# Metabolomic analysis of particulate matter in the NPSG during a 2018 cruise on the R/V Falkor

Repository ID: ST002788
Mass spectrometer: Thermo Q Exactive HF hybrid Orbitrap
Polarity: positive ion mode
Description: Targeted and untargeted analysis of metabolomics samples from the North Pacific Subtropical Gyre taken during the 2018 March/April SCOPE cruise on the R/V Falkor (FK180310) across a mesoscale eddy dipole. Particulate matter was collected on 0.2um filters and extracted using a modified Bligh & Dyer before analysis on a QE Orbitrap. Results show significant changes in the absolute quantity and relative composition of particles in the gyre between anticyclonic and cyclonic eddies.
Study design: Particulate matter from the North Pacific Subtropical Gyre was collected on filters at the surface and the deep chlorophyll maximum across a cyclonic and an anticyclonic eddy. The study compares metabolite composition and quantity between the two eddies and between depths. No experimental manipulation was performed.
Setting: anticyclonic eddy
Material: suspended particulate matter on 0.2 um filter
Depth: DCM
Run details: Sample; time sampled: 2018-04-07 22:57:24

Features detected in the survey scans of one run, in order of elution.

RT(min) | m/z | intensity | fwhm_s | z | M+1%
16.81 | 109.076 | 1.8e5 | 4 | - | -
16.81 | 85.077 | 1.8e5 | 4 | - | -
16.81 | 140.082 | 1.7e5 | 4 | - | -
16.81 | 94.546 | 1.4e5 | 39 | - | -
16.81 | 111.056 | 1.3e5 | 31 | - | -
16.81 | 130.967 | 1.2e5 | 4 | - | -
16.81 | 122.072 | 1.1e5 | 4 | - | -
16.81 | 84.056 | 1.1e5 | 41 | - | -
16.81 | 117.103 | 1.1e5 | 6 | - | -
16.81 | 103.051 | 7.5e4 | 6 | - | -
16.81 | 166.098 | 7.2e4 | 14 | - | -
16.81 | 112.051 | 6.6e4 | 365 | - | -
16.81 | 152.082 | 6.6e4 | 21 | - | -
16.81 | 105.066 | 6.3e4 | 12 | - | -
16.81 | 139.087 | 5.1e4 | 14 | - | -
16.81 | 165.114 | 5.0e4 | 35 | - | -
16.81 | 157.980 | 4.9e4 | 250 | - | -
16.81 | 88.051 | 4.6e4 | 34 | - | -
16.81 | 218.103 | 3.5e4 | 16 | - | -
16.81 | 88.040 | 3.4e4 | 7 | - | -
16.82 | 243.207 | 2.8e4 | 26 | - | -
16.84 | 167.068 | 2.7e4 | 26 | - | -
16.84 | 285.133 | 2.6e4 | 7 | - | -
16.86 | 233.981 | 3.6e4 | 108 | - | -
16.86 | 161.133 | 3.0e4 | 42 | - | -
16.87 | 167.154 | 3.3e4 | 36 | - | -
16.87 | 71.050 | 2.6e4 | 13 | - | -
16.89 | 169.159 | 3.0e4 | 11 | - | -
16.89 | 128.020 | 2.9e4 | 7 | - | -
16.89 | 271.190 | 2.7e4 | 10 | - | -
16.90 | 201.039 | 5.2e4 | 245 | - | -
16.90 | 287.149 | 3.5e4 | 81 | - | -
16.90 | 267.977 | 3.3e4 | 26 | - | -
16.90 | 232.984 | 3.0e4 | 27 | - | -
16.90 | 128.107 | 2.9e4 | 21 | - | -
16.90 | 152.036 | 2.7e4 | 7 | - | -
16.90 | 102.128 | 2.7e4 | 9 | - | -
16.92 | 176.122 | 2.9e4 | 25 | - | -
16.92 | 143.067 | 2.6e4 | 21 | - | -
16.92 | 110.069 | 2.5e4 | 8 | - | -
16.95 | 214.972 | 2.7e4 | 21 | - | -
16.95 | 110.105 | 2.7e4 | 7 | - | -
16.95 | 216.006 | 2.5e4 | 8 | - | -
16.96 | 154.123 | 3.2e4 | 22 | - | -
16.96 | 214.144 | 2.6e4 | 9 | - | -
16.96 | 125.020 | 2.5e4 | 7 | - | -
16.96 | 145.934 | 2.4e4 | 7 | - | -
16.98 | 314.002 | 3.8e4 | 250 | - | -
16.98 | 360.202 | 3.0e4 | 9 | - | -
17.00 | 336.326 | 2.8e4 | 12 | - | -
17.00 | 337.205 | 2.6e4 | 11 | - | -
17.00 | 157.122 | 2.6e4 | 11 | - | -
17.01 | 100.040 | 2.7e4 | 19 | - | -
17.01 | 418.244 | 2.5e4 | 8 | - | -
17.01 | 222.149 | 2.4e4 | 11 | - | -
17.03 | 220.154 | 2.5e4 | 5 | - | -
17.04 | 94.546 | 1.3e5 | 47 | - | -
17.04 | 238.951 | 2.5e4 | 8 | - | -
17.08 | 96.089 | 3.3e4 | 30 | - | -
17.09 | 290.269 | 3.1e4 | 11 | - | -
17.09 | 138.055 | 2.6e4 | 10 | - | -
17.11 | 279.159 | 3.9e4 | 10 | - | -
17.11 | 406.244 | 3.8e4 | 140 | - | -
17.11 | 202.108 | 3.3e4 | 35 | - | -
17.11 | 138.028 | 3.0e4 | 30 | - | -
17.11 | 152.036 | 2.8e4 | 12 | - | -
17.11 | 272.186 | 2.5e4 | 12 | - | -
17.12 | 313.000 | 1.4e5 | 329 | - | -
17.12 | 137.133 | 3.7e4 | 33 | - | -
17.12 | 228.232 | 3.1e4 | 41 | - | -
17.12 | 261.946 | 3.0e4 | 6 | - | -
17.12 | 275.149 | 2.9e4 | 11 | - | -
17.12 | 272.149 | 2.6e4 | 8 | - | -
17.14 | 88.040 | 2.5e4 | 17 | - | -
17.14 | 147.081 | 2.5e4 | 27 | - | -
17.15 | 199.006 | 4.6e4 | 296 | - | -
17.15 | 253.180 | 3.3e4 | 22 | - | -
17.15 | 110.105 | 3.1e4 | 26 | - | -
17.17 | 410.239 | 3.2e4 | 7 | - | -
17.17 | 165.064 | 2.8e4 | 7 | - | -
17.17 | 142.086 | 2.6e4 | 12 | - | -
17.17 | 161.133 | 2.6e4 | 13 | - | -
17.17 | 218.103 | 2.4e4 | 9 | - | -
17.18 | 128.019 | 3.4e4 | 51 | - | -
17.18 | 251.164 | 3.2e4 | 21 | - | -
17.18 | 207.138 | 3.0e4 | 45 | - | -
17.18 | 176.026 | 2.6e4 | 5 | - | -
17.18 | 228.160 | 2.6e4 | 8 | - | -
17.20 | 277.199 | 4.0e4 | 166 | - | -
17.22 | 83.536 | 4.0e4 | 40 | - | -
17.22 | 220.154 | 3.5e4 | 28 | - | -
17.22 | 408.259 | 3.1e4 | 7 | - | -
17.22 | 332.170 | 2.8e4 | 58 | - | -
17.22 | 390.249 | 2.6e4 | 11 | - | -
17.22 | 357.191 | 2.5e4 | 9 | - | -
17.25 | 84.012 | 1.9e5 | 405 | - | -
17.25 | 216.005 | 3.6e4 | 86 | - | -
17.25 | 221.117 | 3.3e4 | 37 | - | -
17.25 | 89.060 | 3.1e4 | 17 | - | -
17.25 | 105.066 | 2.9e4 | 27 | - | -
17.28 | 242.139 | 2.9e4 | 31 | - | -
17.28 | 114.055 | 2.8e4 | 14 | - | -
17.28 | 284.988 | 2.8e4 | 15 | - | -
17.28 | 318.155 | 2.6e4 | 21 | - | -
17.28 | 142.086 | 2.5e4 | 10 | - | -
17.29 | 257.933 | 5.7e4 | 22 | - | -
17.29 | 214.971 | 3.9e4 | 103 | - | -
17.29 | 99.532 | 3.7e4 | 24 | - | -
17.29 | 275.149 | 3.0e4 | 7 | - | -
17.31 | 325.201 | 3.1e4 | 22 | - | -
17.31 | 237.954 | 2.8e4 | 40 | - | -
17.33 | 103.956 | 9.5e4 | 669 | - | -
17.33 | 123.965 | 5.1e4 | 327 | - | -
17.33 | 143.107 | 4.9e4 | 405 | - | -
17.33 | 191.107 | 3.6e4 | 37 | - | -
17.33 | 207.102 | 3.2e4 | 32 | - | -
17.33 | 108.081 | 3.0e4 | 44 | - | -
17.33 | 308.207 | 3.0e4 | 41 | - | -
17.34 | 120.033 | 3.5e4 | 15 | - | -
17.34 | 290.269 | 3.0e4 | 13 | - | -
17.34 | 84.045 | 2.7e4 | 7 | - | -
17.34 | 272.149 | 2.5e4 | 7 | - | -
17.36 | 418.243 | 3.1e4 | 16 | - | -
17.36 | 331.175 | 2.8e4 | 5 | - | -
17.36 | 169.159 | 2.8e4 | 27 | - | -
17.37 | 83.015 | 1.5e5 | 407 | - | -
17.37 | 313.165 | 3.4e4 | 85 | - | -
17.37 | 410.239 | 2.7e4 | 5 | - | -
17.39 | 140.004 | 1.2e5 | 246 | - | -
17.39 | 88.051 | 3.2e4 | 10 | - | -
17.39 | 96.089 | 3.1e4 | 78 | - | -
17.39 | 117.103 | 3.1e4 | 13 | - | -
17.40 | 285.133 | 2.9e4 | 22 | - | -
17.40 | 243.207 | 2.9e4 | 32 | - | -
17.40 | 88.040 | 2.8e4 | 11 | - | -
17.40 | 157.122 | 2.8e4 | 18 | - | -
17.40 | 154.123 | 2.5e4 | 5 | - | -
17.45 | 206.103 | 3.1e4 | 17 | - | -
17.45 | 89.108 | 2.7e4 | 27 | - | -
17.48 | 341.104 | 3.8e4 | 251 | - | -
17.48 | 279.159 | 3.6e4 | 140 | - | -
17.48 | 390.249 | 3.3e4 | 17 | - | -
17.48 | 259.118 | 3.1e4 | 82 | - | -
17.48 | 102.128 | 2.9e4 | 8 | - | -
17.48 | 107.050 | 2.7e4 | 7 | - | -
17.48 | 119.036 | 2.5e4 | 9 | - | -
17.50 | 238.951 | 3.4e4 | 48 | - | -
17.50 | 264.181 | 3.1e4 | 47 | - | -
17.50 | 165.064 | 2.5e4 | 5 | - | -
17.51 | 139.087 | 2.6e4 | 9 | - | -
17.53 | 360.202 | 3.1e4 | 4 | - | -
17.53 | 91.543 | 2.9e4 | 7 | - | -
17.54 | 238.988 | 7.8e4 | 239 | - | -
17.54 | 222.149 | 3.1e4 | 17 | - | -
17.54 | 253.180 | 2.9e4 | 19 | - | -
17.54 | 260.186 | 2.7e4 | 7 | - | -
17.56 | 239.022 | 1.7e5 | 241 | - | -
17.56 | 231.983 | 1.1e5 | 230 | - | -
17.56 | 149.060 | 4.5e4 | 211 | - | -
17.56 | 284.295 | 3.1e4 | 52 | - | -
17.56 | 145.086 | 3.1e4 | 33 | - | -
17.56 | 122.105 | 2.9e4 | 11 | - | -
17.56 | 378.248 | 2.7e4 | 9 | - | -
17.56 | 147.081 | 2.7e4 | 6 | - | -
17.57 | 173.993 | 6.1e4 | 241 | - | -
17.57 | 91.030 | 3.2e4 | 18 | - | -
17.57 | 89.060 | 2.9e4 | 11 | - | -
17.57 | 450.270 | 2.7e4 | 9 | - | -
17.57 | 126.103 | 2.5e4 | 7 | - | -
17.57 | 251.164 | 2.5e4 | 16 | - | -
17.59 | 149.023 | 2.2e5 | 670 | - | -
17.59 | 143.030 | 7.4e4 | 207 | - | -
17.59 | 90.526 | 3.9e4 | 55 | - | -
17.59 | 101.028 | 3.2e4 | 30 | - | -
17.60 | 267.977 | 3.5e4 | 164 | - | -
17.60 | 236.149 | 3.4e4 | 74 | - | -
17.60 | 304.212 | 2.9e4 | 28 | - | -
17.60 | 360.238 | 2.7e4 | 36 | - | -
17.60 | 117.103 | 2.7e4 | 16 | - | -
17.60 | 165.064 | 2.4e4 | 10 | - | -
17.62 | 297.170 | 3.6e4 | 27 | - | -
17.62 | 89.108 | 3.1e4 | 10 | - | -
17.62 | 176.092 | 3.0e4 | 12 | - | -
17.62 | 154.123 | 2.8e4 | 10 | - | -
17.62 | 84.045 | 2.8e4 | 12 | - | -
17.62 | 410.239 | 2.7e4 | 13 | - | -
17.62 | 161.133 | 2.7e4 | 34 | - | -
17.64 | 226.021 | 4.9e4 | 306 | - | -
17.64 | 165.114 | 3.0e4 | 18 | - | -
17.64 | 196.097 | 2.9e4 | 20 | - | -
17.64 | 176.026 | 2.7e4 | 12 | - | -
17.64 | 72.045 | 2.7e4 | 16 | - | -
17.64 | 337.205 | 2.6e4 | 21 | - | -
17.65 | 290.269 | 3.0e4 | 34 | - | -
17.65 | 110.105 | 3.0e4 | 7 | - | -
17.65 | 142.086 | 2.5e4 | 6 | - | -
17.65 | 88.040 | 2.4e4 | 25 | - | -
17.68 | 95.050 | 9.5e4 | 131 | - | -
17.68 | 190.957 | 6.0e4 | 156 | - | -
17.68 | 125.020 | 4.0e4 | 117 | - | -
